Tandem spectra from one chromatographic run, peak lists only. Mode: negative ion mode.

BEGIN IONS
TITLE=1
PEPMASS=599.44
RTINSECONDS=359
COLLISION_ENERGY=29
299.15 13
523.37 4
541.44 100
542.44 9
581.44 72
END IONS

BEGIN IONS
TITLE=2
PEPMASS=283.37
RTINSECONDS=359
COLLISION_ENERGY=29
156.90 2
163.15 3
170.15 2
190.95 3
193.48 2
195.08 2
209.02 4
220.32 2
221.43 7
222.10 4
223.18 3
229.06 2
236.34 2
237.17 2
238.69 10
239.35 9
240.07 2
249.95 10
256.37 3
264.26 14
265.26 76
266.14 14
266.94 3
268.34 2
283.18 100
END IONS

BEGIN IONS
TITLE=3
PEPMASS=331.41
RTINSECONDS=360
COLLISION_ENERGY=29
313.22 100
314.24 25
331.32 25
END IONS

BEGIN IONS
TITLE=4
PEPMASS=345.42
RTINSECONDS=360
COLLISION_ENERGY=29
313.39 100
314.37 21
331.32 27
332.44 7
END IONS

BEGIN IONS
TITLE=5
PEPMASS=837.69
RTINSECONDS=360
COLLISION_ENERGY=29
559.31 100
560.28 24
577.20 3
END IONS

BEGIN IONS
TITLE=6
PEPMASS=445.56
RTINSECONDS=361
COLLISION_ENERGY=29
191.01 12
295.32 5
313.30 100
314.38 20
331.35 18
332.44 4
415.29 38
416.35 14
427.46 14
428.46 5
END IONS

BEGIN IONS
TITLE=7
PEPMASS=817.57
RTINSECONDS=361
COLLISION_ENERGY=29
537.44 100
538.44 25
561.28 74
562.39 19
579.32 2
END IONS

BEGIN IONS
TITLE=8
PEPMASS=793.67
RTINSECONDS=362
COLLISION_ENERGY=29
225.04 5
537.32 100
538.31 25
539.31 2
555.43 3
701.73 7
702.83 3
END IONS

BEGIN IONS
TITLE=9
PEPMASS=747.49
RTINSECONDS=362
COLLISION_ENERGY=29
249.22 18
251.13 53
255.22 19
256.25 3
277.14 100
278.24 4
279.23 25
281.20 22
282.36 3
417.20 10
485.30 3
487.03 7
491.31 8
509.34 24
510.39 6
511.49 3
513.11 11
515.31 2
655.77 5
656.80 4
709.94 3
710.69 5
711.67 2
745.80 2
END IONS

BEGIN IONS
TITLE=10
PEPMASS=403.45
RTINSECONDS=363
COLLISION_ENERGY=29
148.88 12
313.33 81
314.26 19
331.33 15
332.37 4
385.51 2
387.29 100
388.33 29
END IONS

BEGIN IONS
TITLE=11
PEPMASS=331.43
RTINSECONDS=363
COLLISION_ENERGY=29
313.35 100
314.26 23
331.36 26
END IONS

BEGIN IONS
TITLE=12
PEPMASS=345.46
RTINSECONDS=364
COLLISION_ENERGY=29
313.36 100
314.34 20
331.29 26
332.27 7
END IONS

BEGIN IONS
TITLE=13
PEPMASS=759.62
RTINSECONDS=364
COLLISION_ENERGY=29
521.34 3
627.71 100
628.74 36
END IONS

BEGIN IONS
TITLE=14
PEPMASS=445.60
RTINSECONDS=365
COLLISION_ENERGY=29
190.93 12
295.27 5
313.27 100
314.24 21
331.26 18
332.38 4
415.39 38
416.42 13
427.47 14
428.43 5
END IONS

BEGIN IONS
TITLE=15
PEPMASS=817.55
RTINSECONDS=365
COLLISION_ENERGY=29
537.26 99
538.32 22
539.45 3
555.38 2
561.41 100
562.42 25
579.42 3
727.81 2
END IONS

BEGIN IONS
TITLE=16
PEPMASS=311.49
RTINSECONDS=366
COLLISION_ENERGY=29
134.05 2
139.00 9
169.94 5
170.92 7
179.08 3
183.03 20
184.05 9
196.97 5
201.24 3
208.56 3
209.38 3
239.20 2
247.18 3
249.14 2
265.04 4
266.17 6
267.19 10
268.31 4
279.14 4
282.29 3
283.13 2
292.18 9
293.26 86
294.22 17
311.26 100
END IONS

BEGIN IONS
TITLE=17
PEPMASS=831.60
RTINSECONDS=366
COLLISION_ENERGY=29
537.34 16
538.44 4
575.39 28
576.53 7
693.55 3
699.76 100
700.83 20
719.47 3
733.59 5
741.73 90
742.77 19
761.51 4
762.56 5
815.79 2
END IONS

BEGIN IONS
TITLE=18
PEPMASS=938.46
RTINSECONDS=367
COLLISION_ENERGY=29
540.32 7
555.35 100
556.30 11
627.36 5
628.32 3
907.67 70
908.62 46
END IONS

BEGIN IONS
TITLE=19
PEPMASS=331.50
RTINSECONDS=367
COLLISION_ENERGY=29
313.33 100
314.28 23
331.31 24
END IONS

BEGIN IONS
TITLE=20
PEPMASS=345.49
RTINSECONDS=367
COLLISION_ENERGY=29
313.39 100
314.31 18
331.32 25
332.33 7
END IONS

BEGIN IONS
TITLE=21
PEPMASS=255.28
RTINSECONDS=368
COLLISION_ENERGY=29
210.91 1
218.13 1
226.28 1
236.49 2
237.21 12
238.34 3
255.22 100
END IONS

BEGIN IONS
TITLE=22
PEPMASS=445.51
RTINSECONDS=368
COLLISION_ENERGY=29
161.97 8
177.04 20
190.98 13
295.23 5
313.21 100
314.25 22
331.29 18
332.31 5
415.41 39
416.35 13
427.43 16
428.58 5
END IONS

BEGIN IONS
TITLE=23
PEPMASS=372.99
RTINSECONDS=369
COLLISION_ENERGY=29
323.26 2
331.47 4
341.28 100
342.39 17
354.18 2
355.24 11
356.25 3
359.28 34
360.31 8
373.30 7
END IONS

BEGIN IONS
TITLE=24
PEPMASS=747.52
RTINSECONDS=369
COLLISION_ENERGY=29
253.27 2
255.24 30
256.34 4
277.20 2
281.16 42
282.26 6
417.17 18
418.34 3
491.33 10
492.36 2
509.32 100
510.38 30
511.40 5
655.75 2
END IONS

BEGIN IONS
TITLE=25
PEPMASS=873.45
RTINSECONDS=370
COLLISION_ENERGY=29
520.33 2
521.30 2
726.68 23
741.78 100
742.87 15
752.70 4
END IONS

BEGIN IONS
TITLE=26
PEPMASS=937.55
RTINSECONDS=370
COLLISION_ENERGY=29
540.41 10
555.29 100
627.35 5
907.63 89
908.64 15
END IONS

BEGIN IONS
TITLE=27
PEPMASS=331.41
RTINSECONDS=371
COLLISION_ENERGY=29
313.28 100
314.25 21
331.17 25
END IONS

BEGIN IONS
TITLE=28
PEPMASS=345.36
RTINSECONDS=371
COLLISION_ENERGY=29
313.28 100
314.36 22
331.17 27
332.29 8
END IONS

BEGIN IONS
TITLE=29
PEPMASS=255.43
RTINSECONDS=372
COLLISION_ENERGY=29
237.02 8
238.25 2
255.18 100
END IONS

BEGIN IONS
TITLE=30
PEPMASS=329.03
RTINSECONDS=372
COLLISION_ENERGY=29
229.08 2
255.17 15
283.48 5
293.13 7
295.25 5
296.26 7
297.29 3
299.25 2
310.33 19
311.34 100
312.23 12
328.67 6
END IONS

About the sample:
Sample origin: Nicotiana tabacum
Strain: White Burley
Material: leaf
Method: LC-MS negative ion mode, Thermo LTQ
Data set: M-CMV infected Nicotiana tabacum
Accession: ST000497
